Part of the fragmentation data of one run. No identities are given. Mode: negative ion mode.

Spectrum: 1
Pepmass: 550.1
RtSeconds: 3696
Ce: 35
mzs: [201.9, 219.9, 279.9, 362.4, 418.1, 419.3, 420.0, 454.2, 460.2, 468.1, 469.2, 476.1, 496.2, 503.7, 504.5, 514.2, 515.0, 532.6]
intensities: [116, 515, 22, 26, 25, 127, 29, 999, 23, 52, 47, 44, 25, 143, 164, 335, 46, 42]

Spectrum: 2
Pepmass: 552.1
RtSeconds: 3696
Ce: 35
mzs: [168.9, 203.8, 219.7, 221.9, 454.4, 456.2, 467.4, 475.9, 477.6, 484.3, 497.1, 506.3, 507.0, 514.3, 516.0, 516.7, 529.7, 534.3]
intensities: [55, 297, 74, 999, 50, 895, 67, 51, 84, 76, 65, 174, 49, 146, 468, 121, 250, 345]

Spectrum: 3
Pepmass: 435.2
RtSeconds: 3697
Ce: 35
mzs: [184.9, 271.4, 277.2, 305.3, 319.6, 339.5, 353.3, 368.3, 389.1, 390.3, 391.3, 392.2, 398.3, 399.3, 400.3, 407.0, 411.7, 416.9]
intensities: [139, 123, 146, 119, 139, 117, 226, 230, 737, 196, 359, 137, 235, 488, 496, 131, 135, 999]

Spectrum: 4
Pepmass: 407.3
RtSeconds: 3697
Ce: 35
mzs: [259.0, 293.0, 311.1, 312.0, 323.0, 331.3, 343.4, 353.5, 361.1, 363.3, 370.9, 372.1, 381.5, 389.1, 390.2]
intensities: [21, 153, 999, 128, 24, 25, 136, 22, 317, 34, 149, 74, 29, 423, 81]

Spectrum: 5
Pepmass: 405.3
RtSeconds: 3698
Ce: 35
mzs: [213.1, 247.3, 257.6, 293.7, 320.9, 339.3, 341.4, 351.3, 356.9, 359.3, 369.6, 370.4, 387.2]
intensities: [28, 27, 23, 30, 35, 23, 186, 43, 30, 999, 122, 24, 117]

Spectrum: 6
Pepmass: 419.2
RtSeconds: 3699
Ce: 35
mzs: [167.9, 171.3, 231.1, 321.0, 323.1, 325.4, 331.2, 337.1, 347.7, 355.3, 360.0, 361.8, 373.2, 383.3, 384.2, 389.9, 401.0, 403.6]
intensities: [31, 29, 27, 34, 79, 29, 52, 86, 40, 548, 60, 26, 999, 40, 58, 30, 164, 103]

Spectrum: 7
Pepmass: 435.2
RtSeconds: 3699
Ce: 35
mzs: [219.4, 259.4, 289.3, 339.1, 350.1, 353.3, 355.2, 367.5, 371.1, 373.2, 388.7, 389.4, 392.1, 398.0, 399.1, 414.9, 417.2, 418.1]
intensities: [113, 126, 163, 643, 92, 259, 103, 120, 411, 94, 533, 999, 359, 184, 434, 123, 238, 183]

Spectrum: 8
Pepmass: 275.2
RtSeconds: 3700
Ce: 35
mzs: [229.0, 257.2, 259.2]
intensities: [20, 999, 55]

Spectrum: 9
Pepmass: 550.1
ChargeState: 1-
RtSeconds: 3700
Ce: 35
mzs: [201.8, 219.8, 280.1, 322.2, 331.6, 349.9, 388.2, 389.1, 442.2, 454.3, 479.1, 481.9, 486.1, 503.5, 514.1, 530.6, 532.2, 547.9]
intensities: [67, 797, 34, 31, 35, 30, 58, 34, 34, 999, 28, 41, 31, 144, 398, 49, 130, 27]

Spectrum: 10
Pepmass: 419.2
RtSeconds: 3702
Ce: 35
mzs: [261.2, 286.9, 328.3, 337.5, 345.9, 355.3, 356.0, 357.3, 359.2, 373.2, 375.4, 377.1, 383.1, 384.1, 401.3, 402.7, 413.5, 419.6]
intensities: [77, 64, 59, 69, 39, 392, 43, 40, 34, 999, 42, 70, 65, 45, 170, 84, 35, 45]

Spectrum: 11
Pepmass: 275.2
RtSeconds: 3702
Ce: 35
mzs: [257.3, 259.1]
intensities: [999, 25]

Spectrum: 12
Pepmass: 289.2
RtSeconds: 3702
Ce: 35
mzs: [271.2, 273.3]
intensities: [999, 26]

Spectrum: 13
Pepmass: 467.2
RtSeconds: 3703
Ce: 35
mzs: [201.2, 295.3, 320.7, 331.1, 357.1, 361.3, 382.0, 403.3, 404.0, 408.1, 413.1, 419.9, 421.1, 423.3, 431.2, 448.7, 449.4, 452.0]
intensities: [51, 46, 61, 58, 128, 55, 152, 189, 69, 44, 149, 165, 999, 405, 174, 310, 373, 80]

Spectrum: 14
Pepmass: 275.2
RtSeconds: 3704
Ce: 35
mzs: [257.2, 259.2]
intensities: [999, 26]

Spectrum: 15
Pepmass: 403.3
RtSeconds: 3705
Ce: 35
mzs: [187.2, 243.2, 261.3, 267.1, 289.0, 307.2, 329.3, 339.3, 343.1, 346.9, 357.2, 359.1, 363.2, 365.2, 367.2, 374.9, 385.1, 386.2]
intensities: [59, 42, 112, 55, 89, 120, 41, 439, 140, 39, 999, 154, 42, 130, 175, 38, 294, 130]

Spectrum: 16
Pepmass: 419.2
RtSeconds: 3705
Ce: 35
mzs: [161.1, 165.1, 213.3, 278.9, 290.2, 318.8, 351.3, 355.4, 372.1, 373.3, 375.1, 383.3, 384.2, 385.3, 401.0, 402.5, 403.4, 412.5]
intensities: [36, 33, 27, 38, 27, 34, 27, 428, 66, 999, 103, 35, 65, 30, 105, 29, 53, 68]

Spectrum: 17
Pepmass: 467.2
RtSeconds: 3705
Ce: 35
mzs: [162.7, 219.7, 281.3, 292.9, 339.5, 381.0, 389.1, 395.1, 399.3, 406.9, 420.6, 421.6, 424.3, 431.3, 448.7, 449.5, 457.9, 458.9]
intensities: [337, 122, 137, 196, 260, 130, 131, 187, 160, 107, 988, 206, 130, 341, 999, 869, 119, 128]

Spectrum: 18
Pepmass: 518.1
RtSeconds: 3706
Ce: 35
mzs: [249.4, 312.7, 351.1, 389.5, 391.2, 403.4, 422.3, 444.1, 446.4, 455.4, 471.1, 472.4, 474.4, 480.2, 482.2, 499.9, 503.6, 511.0]
intensities: [52, 56, 154, 63, 40, 130, 56, 63, 127, 166, 84, 48, 38, 133, 999, 169, 84, 63]

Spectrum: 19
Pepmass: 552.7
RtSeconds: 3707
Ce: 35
mzs: [166.7, 201.8, 203.9, 220.0, 221.9, 422.3, 454.5, 456.3, 457.2, 464.0, 464.7, 506.6, 507.2, 510.0, 514.1, 516.0, 523.5, 534.4]
intensities: [65, 100, 158, 153, 757, 175, 49, 999, 182, 50, 63, 183, 41, 42, 77, 97, 47, 266]

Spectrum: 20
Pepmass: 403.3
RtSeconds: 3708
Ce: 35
mzs: [189.1, 245.3, 289.2, 305.3, 306.9, 311.1, 323.0, 331.1, 339.3, 346.3, 357.3, 359.3, 367.1, 375.8, 385.1, 385.7, 394.1, 397.4]
intensities: [61, 80, 97, 59, 118, 135, 65, 103, 951, 162, 999, 248, 125, 84, 414, 59, 76, 128]

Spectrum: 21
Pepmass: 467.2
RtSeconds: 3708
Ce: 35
mzs: [333.2, 370.8, 382.0, 387.7, 400.6, 403.4, 404.9, 405.8, 417.9, 420.3, 421.1, 422.1, 429.3, 430.2, 431.4, 445.1, 447.2, 449.7]
intensities: [154, 401, 187, 364, 203, 118, 205, 281, 215, 738, 999, 392, 187, 360, 342, 227, 500, 862]

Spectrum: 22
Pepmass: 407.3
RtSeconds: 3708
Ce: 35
mzs: [181.0, 183.8, 288.4, 292.9, 294.1, 303.1, 311.0, 311.9, 313.1, 321.2, 343.3, 361.2, 361.8, 370.3, 370.9, 372.1, 389.2]
intensities: [54, 29, 37, 300, 39, 34, 999, 106, 21, 22, 263, 459, 52, 25, 37, 62, 724]

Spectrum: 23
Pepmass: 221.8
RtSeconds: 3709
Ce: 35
mzs: [176.1, 177.2, 179.4, 183.8, 203.8, 205.0, 206.3, 221.8]
intensities: [23, 65, 30, 21, 999, 66, 24, 53]

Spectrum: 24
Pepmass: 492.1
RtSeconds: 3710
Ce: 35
mzs: [445.5, 446.4, 454.2, 455.2, 456.2, 457.4, 473.7]
intensities: [179, 104, 518, 313, 999, 23, 37]

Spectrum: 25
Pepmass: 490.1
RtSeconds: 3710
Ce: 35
mzs: [454.2]
intensities: [999]

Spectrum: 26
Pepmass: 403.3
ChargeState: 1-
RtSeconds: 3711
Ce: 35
mzs: [243.6, 261.3, 275.4, 289.0, 305.1, 307.0, 315.2, 329.3, 339.3, 345.4, 346.1, 357.1, 359.2, 365.3, 367.2, 374.8, 385.2, 397.4]
intensities: [48, 135, 55, 50, 74, 93, 57, 50, 447, 50, 49, 999, 88, 155, 217, 59, 285, 54]

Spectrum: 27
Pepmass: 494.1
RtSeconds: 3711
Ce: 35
mzs: [396.9, 398.3, 412.1, 447.5, 448.3, 450.3, 450.9, 452.6, 455.2, 456.2, 457.3, 458.3, 475.4, 476.4, 484.9]
intensities: [27, 37, 20, 98, 22, 42, 21, 55, 380, 999, 514, 514, 62, 32, 33]

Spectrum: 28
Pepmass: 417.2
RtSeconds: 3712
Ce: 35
mzs: [162.9, 217.0, 297.1, 304.3, 321.2, 332.2, 335.5, 345.0, 353.3, 354.5, 363.5, 371.2, 373.1, 379.2, 380.4, 381.3, 394.6, 399.1]
intensities: [234, 74, 135, 95, 115, 79, 131, 153, 985, 330, 82, 999, 170, 142, 133, 259, 166, 471]

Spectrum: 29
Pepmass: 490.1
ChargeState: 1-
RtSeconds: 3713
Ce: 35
mzs: [443.6, 452.2, 454.3]
intensities: [25, 30, 999]

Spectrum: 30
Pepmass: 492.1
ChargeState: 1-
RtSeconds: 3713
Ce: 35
mzs: [445.4, 446.4, 454.2, 455.3, 456.3, 474.5]
intensities: [177, 109, 493, 201, 999, 23]

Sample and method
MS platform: LTQ-FT (Thermo Fisher Scientific)
This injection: blank or medium control
Title: LC-MS analysis of parsley
